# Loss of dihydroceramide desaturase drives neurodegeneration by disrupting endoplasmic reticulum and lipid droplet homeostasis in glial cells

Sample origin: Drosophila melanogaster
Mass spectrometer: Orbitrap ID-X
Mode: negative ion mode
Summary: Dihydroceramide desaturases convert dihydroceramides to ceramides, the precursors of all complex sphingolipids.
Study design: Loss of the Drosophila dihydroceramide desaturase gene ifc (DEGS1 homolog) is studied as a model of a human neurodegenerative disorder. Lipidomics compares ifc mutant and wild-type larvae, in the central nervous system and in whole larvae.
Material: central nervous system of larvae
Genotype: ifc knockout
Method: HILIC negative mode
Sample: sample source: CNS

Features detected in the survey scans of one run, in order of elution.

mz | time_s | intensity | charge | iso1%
93.008 | 13 | 1.9e4 | - | -
106.041 | 13 | 5.4e3 | - | -
73.029 | 13 | 5.4e3 | - | -
101.061 | 13 | 4.3e3 | - | -
154.947 | 13 | 4.2e3 | - | -
102.056 | 13 | 3.9e3 | - | -
75.009 | 13 | 3.1e3 | - | -
130.050 | 13 | 2.7e3 | - | -
117.046 | 13 | 1.8e3 | - | -
74.025 | 15 | 1.8e4 | - | -
95.980 | 15 | 1.6e4 | 1 | 11
121.040 | 15 | 1.4e4 | - | -
99.926 | 15 | 1.2e4 | - | -
123.902 | 15 | 7.5e3 | - | -
125.035 | 15 | 4.9e3 | - | -
136.051 | 15 | 4.5e3 | - | -
120.056 | 15 | 4.4e3 | - | -
129.055 | 15 | 4.3e3 | - | -
112.004 | 15 | 4.2e3 | - | -
283.257 | 15 | 4.0e3 | - | -
148.051 | 15 | 3.9e3 | - | -
108.020 | 15 | 3.6e3 | - | -
129.019 | 15 | 3.6e3 | - | -
132.056 | 15 | 3.5e3 | - | -
101.024 | 15 | 3.3e3 | - | -
135.045 | 15 | 3.3e3 | - | -
171.139 | 15 | 2.9e3 | - | -
156.041 | 15 | 2.6e3 | - | -
123.056 | 15 | 2.5e3 | - | -
194.906 | 17 | 2.5e4 | - | -
116.927 | 17 | 1.4e4 | - | -
83.024 | 17 | 1.0e4 | - | -
126.903 | 17 | 7.4e3 | - | -
168.050 | 17 | 3.5e3 | - | -
94.030 | 17 | 2.3e3 | - | -
129.092 | 17 | 2.2e3 | - | -
146.966 | 17 | 2.2e3 | - | -
135.943 | 19 | 8.6e3 | - | -
99.019 | 19 | 7.1e3 | - | -
117.019 | 19 | 4.6e3 | - | -
136.943 | 19 | 4.6e3 | - | -
102.020 | 19 | 3.5e3 | - | -
91.040 | 19 | 3.5e3 | - | -
105.046 | 19 | 3.2e3 | - | -
130.051 | 19 | 3.0e3 | - | -
85.004 | 19 | 2.9e3 | - | -
127.051 | 19 | 2.9e3 | - | -
112.040 | 19 | 2.8e3 | - | -
124.040 | 19 | 2.7e3 | - | -
116.926 | 19 | 2.2e3 | - | -
128.033 | 20 | 5.6e3 | - | -
170.997 | 20 | 5.0e3 | - | -
137.035 | 20 | 4.0e3 | - | -
118.041 | 20 | 3.6e3 | - | -
111.056 | 20 | 3.5e3 | - | -
134.894 | 20 | 2.5e3 | - | -
115.051 | 20 | 2.2e3 | - | -
110.036 | 20 | 2.1e3 | - | -
107.050 | 20 | 1.9e3 | - | -
91.029 | 22 | 9.5e3 | - | -
133.040 | 22 | 4.7e3 | - | -
101.024 | 22 | 4.5e3 | - | -
112.004 | 22 | 4.3e3 | - | -
143.107 | 22 | 4.3e3 | - | -
110.940 | 22 | 2.7e3 | - | -
139.938 | 22 | 2.0e3 | - | -
114.934 | 24 | 5.1e3 | - | -
114.934 | 24 | 4.3e3 | - | -
75.009 | 24 | 4.2e3 | - | -
99.045 | 24 | 3.1e3 | - | -
115.040 | 24 | 2.9e3 | - | -
94.005 | 24 | 2.4e3 | - | -
122.025 | 24 | 2.2e3 | - | -
166.052 | 26 | 1.7e4 | - | -
76.970 | 26 | 1.6e4 | - | -
117.928 | 26 | 7.7e3 | - | -
109.942 | 26 | 5.9e3 | - | -
142.051 | 26 | 4.4e3 | - | -
94.013 | 26 | 3.5e3 | - | -
162.982 | 26 | 3.2e3 | - | -
134.894 | 26 | 2.9e3 | - | -
117.055 | 26 | 2.5e3 | - | -
146.966 | 26 | 2.3e3 | - | -
153.030 | 26 | 2.2e3 | - | -
127.040 | 26 | 1.9e3 | - | -
90.010 | 28 | 1.6e4 | - | -
134.047 | 28 | 1.2e4 | - | -
114.056 | 28 | 5.2e3 | - | -
110.025 | 28 | 5.0e3 | - | -
132.020 | 28 | 4.2e3 | - | -
147.030 | 28 | 3.8e3 | - | -
124.040 | 28 | 3.5e3 | - | -
194.903 | 28 | 3.5e3 | - | -
144.056 | 28 | 3.3e3 | - | -
81.046 | 28 | 3.1e3 | - | -
122.036 | 28 | 3.0e3 | - | -
90.009 | 28 | 2.9e3 | - | -
145.050 | 28 | 2.8e3 | - | -
134.036 | 28 | 2.3e3 | - | -
298.914 | 28 | 2.1e3 | - | -
215.092 | 28 | 2.1e3 | - | -
87.003 | 28 | 2.0e3 | - | -
143.036 | 28 | 1.9e3 | - | -
113.061 | 28 | 1.9e3 | - | -
85.004 | 30 | 3.8e3 | - | -
129.019 | 30 | 3.5e3 | - | -
144.975 | 30 | 2.9e3 | - | -
158.036 | 30 | 2.8e3 | - | -
158.047 | 30 | 2.0e3 | - | -
154.947 | 32 | 8.6e3 | - | -
235.954 | 32 | 6.4e3 | - | -
129.056 | 32 | 5.5e3 | - | -
143.108 | 32 | 5.5e3 | - | -
141.030 | 32 | 4.9e3 | - | -
108.020 | 32 | 4.1e3 | - | -
171.102 | 32 | 4.1e3 | - | -
115.076 | 32 | 4.0e3 | - | -
132.056 | 32 | 3.5e3 | - | -
123.056 | 32 | 2.8e3 | - | -
257.925 | 32 | 2.0e3 | - | -
160.015 | 32 | 1.9e3 | - | -
185.154 | 32 | 1.8e3 | - | -
172.958 | 34 | 8.2e3 | - | -
258.921 | 34 | 7.8e3 | - | -
170.997 | 34 | 6.3e3 | - | -
96.009 | 34 | 6.1e3 | - | -
148.040 | 34 | 4.3e3 | - | -
156.041 | 34 | 4.3e3 | - | -
147.030 | 34 | 3.8e3 | - | -
195.906 | 34 | 3.7e3 | - | -
146.046 | 34 | 3.5e3 | - | -
111.937 | 34 | 3.1e3 | - | -
273.077 | 34 | 2.6e3 | - | -
241.108 | 34 | 2.4e3 | - | -
117.055 | 34 | 2.3e3 | - | -
197.958 | 34 | 2.1e3 | - | -
155.001 | 34 | 2.0e3 | - | -
156.066 | 34 | 2.0e3 | - | -
161.035 | 34 | 1.9e3 | - | -
137.940 | 35 | 2.1e4 | - | -
283.259 | 35 | 1.2e4 | 1 | 9
198.954 | 35 | 8.1e3 | - | -
94.013 | 35 | 4.6e3 | - | -
111.056 | 35 | 4.0e3 | - | -
137.939 | 35 | 3.3e3 | - | -
96.985 | 35 | 2.9e3 | - | -
173.045 | 35 | 2.9e3 | - | -
154.087 | 35 | 2.9e3 | - | -
121.039 | 35 | 2.8e3 | - | -
115.051 | 35 | 2.3e3 | - | -
104.025 | 35 | 2.2e3 | - | -
119.035 | 35 | 2.2e3 | - | -
157.087 | 35 | 2.2e3 | - | -
178.048 | 35 | 1.9e3 | - | -
276.932 | 37 | 9.0e3 | - | -
155.046 | 37 | 4.5e3 | - | -
144.056 | 37 | 4.4e3 | - | -
113.061 | 37 | 1.9e3 | - | -
134.045 | 37 | 1.9e3 | - | -
336.899 | 39 | 6.2e3 | 1 | 29
159.031 | 39 | 5.7e3 | - | -
113.034 | 39 | 3.2e3 | - | -
130.086 | 39 | 3.0e3 | - | -
119.024 | 39 | 3.0e3 | - | -
339.927 | 39 | 2.2e3 | - | -
87.008 | 39 | 2.2e3 | - | -
131.046 | 39 | 2.2e3 | - | -
190.073 | 39 | 2.2e3 | - | -
86.025 | 39 | 2.1e3 | - | -
232.925 | 39 | 2.0e3 | - | -
116.024 | 39 | 2.0e3 | - | -
136.943 | 41 | 6.8e3 | - | -
109.942 | 41 | 6.7e3 | - | -
118.041 | 41 | 4.6e3 | - | -
139.051 | 41 | 4.3e3 | - | -
142.041 | 41 | 4.2e3 | - | -
110.940 | 41 | 4.0e3 | - | -
154.026 | 41 | 3.9e3 | - | -
98.024 | 41 | 3.5e3 | - | -
144.020 | 41 | 2.7e3 | - | -
122.036 | 41 | 2.5e3 | - | -
127.040 | 41 | 2.5e3 | - | -
176.046 | 41 | 2.2e3 | - | -
174.067 | 41 | 2.0e3 | - | -
152.046 | 41 | 2.0e3 | - | -
168.050 | 43 | 5.5e3 | - | -
108.020 | 43 | 4.5e3 | - | -
134.894 | 43 | 4.4e3 | - | -
74.991 | 43 | 4.1e3 | - | -
164.072 | 43 | 4.0e3 | - | -
96.976 | 43 | 3.0e3 | - | -
136.040 | 43 | 3.0e3 | - | -
139.938 | 43 | 2.9e3 | - | -
245.093 | 43 | 2.9e3 | - | -
135.056 | 43 | 2.9e3 | - | -
173.046 | 43 | 2.6e3 | - | -
92.033 | 43 | 2.2e3 | - | -
74.025 | 45 | 2.3e4 | - | -
116.035 | 45 | 9.4e3 | - | -
129.019 | 45 | 5.5e3 | - | -
